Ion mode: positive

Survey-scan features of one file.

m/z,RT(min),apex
563.530,17.10,7.2e1
469.920,17.10,4.4e1
490.437,17.10,2.8e1
102.126,17.10,2.4e1
748.765,17.10,2.1e1
586.531,17.11,7.2e1
642.595,17.11,6.3e1
643.596,17.11,5.4e1
584.602,17.11,5.2e1
627.547,17.11,4.5e1
722.744,17.11,3.0e1
715.679,17.11,3.0e1
603.555,17.12,7.6e1
534.503,17.12,7.2e1
539.535,17.12,6.7e1
498.898,17.12,6.7e1
702.675,17.12,6.7e1
686.656,17.12,6.6e1
643.579,17.12,6.2e1
716.697,17.12,5.2e1
668.610,17.12,4.9e1
518.465,17.12,4.7e1
746.742,17.12,3.7e1
541.547,17.12,3.5e1
537.905,17.12,3.0e1
481.454,17.12,2.3e1
614.565,17.12,7.9e1
589.546,17.12,7.4e1
721.578,17.12,6.0e1
532.477,17.12,5.9e1
535.497,17.12,5.4e1
639.644,17.12,4.2e1
507.471,17.12,3.7e1
533.467,17.12,3.6e1
495.459,17.12,2.8e1
466.448,17.12,2.7e1
500.523,17.12,2.6e1
313.234,17.12,2.5e1
454.435,17.12,1.9e1
105.955,17.12,1.7e1
526.521,17.13,8.3e1
510.500,17.13,7.9e1
563.527,17.13,6.6e1
659.620,17.13,6.2e1
714.682,17.13,4.8e1
146.982,17.13,4.3e1
480.440,17.13,3.8e1
497.484,17.13,2.7e1
414.265,17.13,2.2e1
476.417,17.13,2.0e1
628.573,17.14,7.1e1
575.524,17.14,6.3e1
721.587,17.14,5.2e1
712.674,17.14,4.4e1
514.528,17.14,4.3e1
699.635,17.14,3.8e1
452.416,17.14,2.4e1
906.832,17.14,2.4e1
471.338,17.14,2.3e1
690.687,17.15,7.7e1
637.638,17.15,7.4e1
670.619,17.15,6.5e1
572.518,17.15,6.1e1
520.484,17.15,6.0e1
734.759,17.15,5.7e1
469.925,17.15,5.4e1
441.314,17.15,3.7e1
492.445,17.15,3.7e1
639.562,17.15,3.1e1
357.264,17.15,1.9e1
197.977,17.15,1.6e1
447.896,17.15,1.5e1
577.549,17.16,7.0e1
673.634,17.16,5.5e1
720.717,17.16,5.0e1
698.647,17.16,4.4e1
530.465,17.16,4.1e1
729.688,17.16,3.5e1
744.725,17.16,3.4e1
1074.741,17.16,1.5e1
649.641,17.17,7.4e1
512.519,17.17,6.8e1
702.859,17.17,5.8e1
625.639,17.17,5.5e1
544.484,17.17,4.4e1
665.680,17.17,4.2e1
504.446,17.17,3.3e1
385.287,17.17,2.7e1
147.937,17.17,1.8e1
652.671,17.17,7.7e1
631.586,17.17,6.8e1
706.686,17.17,5.6e1
341.267,17.17,2.6e1
733.714,17.17,2.5e1
401.283,17.17,1.6e1
443.328,17.18,8.4e1
566.886,17.18,7.5e1
770.845,17.18,5.6e1
748.527,17.18,4.5e1
509.485,17.18,3.8e1
570.592,17.19,6.8e1
736.541,17.19,6.7e1
569.573,17.19,4.3e1
452.419,17.19,2.7e1
680.485,17.20,8.2e1
591.564,17.20,7.9e1
551.532,17.20,7.0e1
617.562,17.20,6.9e1
734.779,17.20,5.7e1
1347.884,17.20,5.1e1
708.740,17.20,4.3e1
778.553,17.20,3.1e1
1349.911,17.20,2.9e1
753.424,17.21,6.2e1
663.661,17.21,5.7e1
777.537,17.21,5.2e1
732.737,17.21,4.1e1
809.855,17.21,3.1e1
741.875,17.21,2.5e1
735.793,17.21,2.3e1
745.715,17.21,2.3e1
743.725,17.21,2.2e1
601.542,17.22,6.3e1
681.473,17.22,5.4e1
639.651,17.22,5.2e1
680.697,17.22,4.7e1
513.522,17.22,3.6e1
503.430,17.22,3.1e1
462.858,17.22,2.0e1
658.622,17.23,7.3e1
539.525,17.23,5.5e1
598.607,17.23,4.9e1
525.512,17.23,4.7e1
730.720,17.23,4.3e1
542.554,17.23,4.0e1
802.776,17.23,3.9e1
637.528,17.23,2.7e1
611.508,17.23,2.6e1
399.313,17.23,8.2e1
553.550,17.23,7.7e1
651.654,17.23,7.1e1
444.347,17.23,2.7e1
341.258,17.23,2.3e1
496.482,17.24,6.4e1
597.607,17.24,6.1e1
441.306,17.24,4.2e1
146.985,17.24,3.8e1
313.236,17.24,2.7e1
768.754,17.24,2.5e1
487.363,17.25,8.1e1
686.654,17.25,7.3e1
555.554,17.25,5.7e1
671.615,17.25,4.8e1
506.460,17.25,4.4e1
484.484,17.25,3.7e1
575.416,17.25,3.3e1
697.647,17.25,3.0e1
724.653,17.25,2.6e1
585.598,17.25,2.4e1
464.412,17.25,2.0e1
547.493,17.26,5.3e1
584.506,17.26,4.9e1
693.699,17.26,4.7e1
619.436,17.26,3.9e1
938.763,17.26,2.8e1
555.456,17.26,2.3e1
454.447,17.26,2.0e1
690.681,17.27,8.0e1
628.568,17.27,7.7e1
537.522,17.27,5.0e1
689.660,17.27,4.6e1
773.805,17.27,2.7e1
473.361,17.27,2.0e1
102.129,17.27,1.8e1
422.337,17.28,8.0e1
614.552,17.28,7.4e1
520.481,17.28,6.5e1
549.511,17.28,6.2e1
703.660,17.28,3.9e1
707.713,17.28,3.5e1
870.788,17.28,3.3e1
490.427,17.28,2.9e1
642.580,17.28,7.2e1
566.890,17.28,7.2e1
629.570,17.28,7.1e1
684.203,17.28,3.3e1
742.715,17.28,3.0e1
906.823,17.28,2.9e1
698.224,17.28,2.8e1
557.592,17.28,2.4e1
507.475,17.28,2.3e1
543.570,17.28,2.1e1
498.498,17.29,5.3e1
355.284,17.29,4.8e1
544.481,17.29,4.6e1
701.665,17.29,4.4e1
732.723,17.29,3.8e1
729.726,17.29,2.8e1
429.312,17.29,2.6e1
149.934,17.29,2.2e1
